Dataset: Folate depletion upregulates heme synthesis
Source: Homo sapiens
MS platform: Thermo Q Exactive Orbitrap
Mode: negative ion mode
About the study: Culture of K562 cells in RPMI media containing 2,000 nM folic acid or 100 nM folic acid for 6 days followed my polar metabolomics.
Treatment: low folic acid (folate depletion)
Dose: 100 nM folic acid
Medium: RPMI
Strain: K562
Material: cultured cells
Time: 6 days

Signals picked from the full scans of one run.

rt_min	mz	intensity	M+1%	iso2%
0.36	94.981	2.9e6	-	-
0.71	94.981	2.9e6	-	-
1.61	885.554	2.5e6	52	-
1.61	747.520	1.5e6	75	-
1.61	883.538	1.3e6	50	-
1.61	865.507	1.3e6	56	-
1.61	836.549	9.2e5	43	20
1.61	834.531	9.1e5	66	-
1.68	820.574	7.0e6	47	14
1.68	846.591	2.4e6	50	28
1.68	818.559	1.7e6	46	-
1.68	742.541	1.3e6	40	28
1.68	764.528	1.0e6	50	80
1.68	788.553	1.0e6	44	54
1.68	868.575	9.5e5	54	-
1.68	842.560	9.3e5	54	-
1.70	325.184	1.8e6	21	5
1.71	283.264	2.3e6	22	2
1.71	792.543	2.0e6	41	28
1.71	311.168	1.9e6	17	4
1.71	281.248	9.4e5	20	-
1.73	298.943	1.7e6	5	5
1.75	374.245	6.7e6	21	3
1.75	255.233	4.4e6	18	2
1.79	205.160	1.3e7	16	1
1.79	327.072	1.9e6	14	2
1.82	296.041	1.3e6	15	-
1.84	371.062	2.4e6	16	3
1.84	312.036	1.4e6	14	-
1.84	311.041	1.3e6	15	15
1.86	374.073	6.4e6	15	3
1.86	301.056	4.4e6	13	-
1.86	225.040	9.5e5	-	-
1.88	386.073	2.6e6	18	3
1.89	169.014	1.6e7	8	-
1.89	369.046	8.5e6	17	2
1.89	326.052	1.6e6	13	-
1.93	257.030	7.1e6	11	2
1.93	199.025	4.3e6	9	-
1.93	416.083	2.9e6	18	4
1.93	398.073	2.4e6	20	4
1.93	331.030	1.5e6	11	-
1.93	358.078	1.4e6	16	-
1.93	354.083	1.2e6	13	-
1.93	242.030	8.7e5	10	-
1.93	556.326	8.6e5	32	6
1.95	273.025	9.9e6	12	2
1.95	254.030	3.2e6	11	-
1.95	317.051	2.1e6	16	6
1.96	171.139	4.5e6	13	-
1.96	157.123	2.5e6	10	-
1.96	229.035	2.0e6	8	-
1.96	197.009	1.1e6	-	-
2.00	313.056	1.9e7	14	2
2.00	295.057	1.7e6	14	-
2.00	200.056	1.7e6	-	-
2.00	154.014	1.7e6	-	-
2.02	243.014	4.4e6	11	-
2.02	315.036	2.2e6	14	-
2.02	383.073	1.5e6	16	7
2.04	273.061	4.3e7	12	2
2.04	94.981	3.3e6	-	-
2.04	209.057	2.7e6	10	-
2.04	143.108	1.5e6	8	-
2.07	270.062	1.4e7	11	1
2.07	238.035	1.1e7	11	1
2.07	285.025	4.5e6	11	2
2.07	241.035	3.7e6	10	-
2.07	307.112	2.8e6	14	5
2.07	210.041	2.8e6	8	-
2.07	227.020	1.9e6	10	-
2.07	206.009	1.3e6	-	-
2.07	242.176	1.1e6	12	-
2.07	359.073	1.0e6	17	-
2.11	268.046	1.4e6	10	-
2.11	89.024	8.6e5	-	-
2.13	347.062	2.1e6	14	5
2.13	284.041	9.2e5	-	-
2.14	228.051	4.7e7	10	1
2.14	166.014	1.5e6	-	-
2.14	254.067	1.4e6	12	-
2.16	259.046	4.9e7	11	2
2.16	310.057	1.1e7	14	2
2.18	262.056	5.3e6	11	2
2.18	156.006	5.1e6	6	-
2.18	158.046	4.7e6	6	-
2.18	216.051	3.6e6	9	-
2.18	196.025	3.2e6	8	-
2.18	156.030	2.3e6	-	-
2.18	271.046	1.7e6	14	-
2.18	214.036	1.4e6	-	-
2.18	316.067	1.1e6	14	-
2.18	283.046	8.9e5	12	-
2.18	152.035	8.5e5	-	-
2.20	243.051	2.6e6	13	-
2.22	228.015	5.4e7	9	1
2.22	289.056	2.3e7	11	2
2.22	215.020	7.7e6	8	-
2.22	151.999	4.3e6	-	-
2.22	229.035	2.7e6	10	-
2.22	184.025	2.7e6	-	-
2.22	168.030	2.6e6	6	17
2.22	227.056	1.5e6	13	-
2.23	287.041	7.1e6	12	-
2.23	398.073	1.8e6	18	-
2.23	286.057	1.3e6	-	-
2.25	186.041	4.1e7	7	1
2.25	212.020	9.0e6	8	-
2.25	258.061	4.7e6	13	-
2.25	333.046	4.0e6	12	4
2.25	199.025	3.9e6	9	-
2.25	226.036	3.6e6	8	-
2.25	356.062	3.3e6	13	4
2.25	526.165	2.2e6	35	-
2.25	198.041	2.0e6	9	-
2.25	183.041	1.8e6	-	-
2.25	115.076	1.2e6	-	-
2.25	145.014	1.2e6	-	-
2.25	289.119	1.2e6	13	-
2.25	185.028	1.1e6	-	-
2.25	360.057	1.0e6	13	-
2.25	344.062	9.8e5	12	-
2.25	272.077	9.3e5	8	-
2.25	192.049	8.7e5	-	-
2.29	99.009	2.4e6	-	-
2.32	303.036	3.0e7	12	2
2.32	274.057	1.5e6	11	-
2.32	201.029	1.3e6	-	-
2.32	171.030	1.0e6	12	-
2.32	201.048	1.0e6	-	-
2.36	201.040	2.2e8	9	1
2.36	241.035	1.3e7	11	1
2.36	240.051	1.2e7	-	-
2.36	193.025	2.1e6	9	-
2.36	121.041	1.1e6	-	-
2.38	293.051	4.2e6	11	-
2.38	298.057	2.1e6	18	3
2.39	187.025	5.0e6	7	-
2.39	182.046	4.0e6	10	-
2.39	139.051	2.1e6	-	-
2.39	212.056	2.0e6	11	-
2.39	201.031	1.2e6	-	-
2.47	327.036	5.2e6	13	2
2.47	281.078	2.0e6	13	-
2.47	312.036	1.7e6	15	2
2.47	241.054	1.3e6	-	-
2.50	94.981	3.2e6	-	-
2.50	269.030	1.5e6	14	-
2.50	153.030	1.4e6	7	-
2.54	101.024	2.1e7	-	-
2.54	213.004	9.4e5	-	-
2.57	223.025	8.5e5	11	-
2.61	275.040	3.2e7	12	2
2.61	185.009	1.5e7	7	-
2.61	94.981	3.3e6	-	-
2.61	159.030	1.2e6	9	-
2.61	329.051	1.1e6	9	-
2.61	145.014	9.6e5	-	-
2.64	125.036	4.6e7	5	-
2.64	161.045	1.6e6	9	-
2.64	261.025	1.5e6	12	5
2.68	101.024	3.4e7	5	1
2.68	192.066	9.2e6	11	-
2.68	256.046	1.5e6	11	-
2.68	156.030	1.5e6	8	-
2.70	245.030	2.9e8	10	2
2.70	326.052	1.6e6	19	4
2.72	169.062	1.5e6	9	-
2.72	513.049	8.9e5	21	-
2.75	229.035	8.4e6	11	1
2.75	214.036	6.3e6	9	-
2.75	244.046	4.7e6	6	3
2.75	94.980	3.5e6	-	-
2.75	254.067	2.9e6	14	-
2.75	170.046	2.8e6	8	-
2.75	245.040	1.1e6	13	-
2.79	272.041	9.2e5	14	-
2.82	105.019	1.1e7	-	-
2.82	257.066	8.0e6	12	1
2.82	255.051	3.9e6	10	1
2.82	243.051	2.1e6	12	-
2.82	157.062	8.5e5	-	-
2.86	205.035	5.3e6	8	-
2.86	225.040	2.5e6	-	-
2.86	213.040	2.4e6	9	-
2.86	181.014	8.6e5	-	-
2.86	224.020	8.6e5	11	-
2.89	155.046	2.6e6	7	-
2.89	98.996	1.8e6	-	-
2.93	172.025	1.4e7	6	-
2.93	114.019	5.0e6	-	-
2.93	190.036	4.3e6	8	-
2.93	96.009	3.3e6	-	-
2.93	128.035	1.6e6	-	-
2.97	273.025	1.9e7	12	2
2.97	291.036	6.9e6	11	2
2.97	157.020	4.9e6	-	-
2.97	386.073	1.3e6	15	-
2.97	156.961	1.2e6	-	-
2.97	123.056	1.2e6	-	-
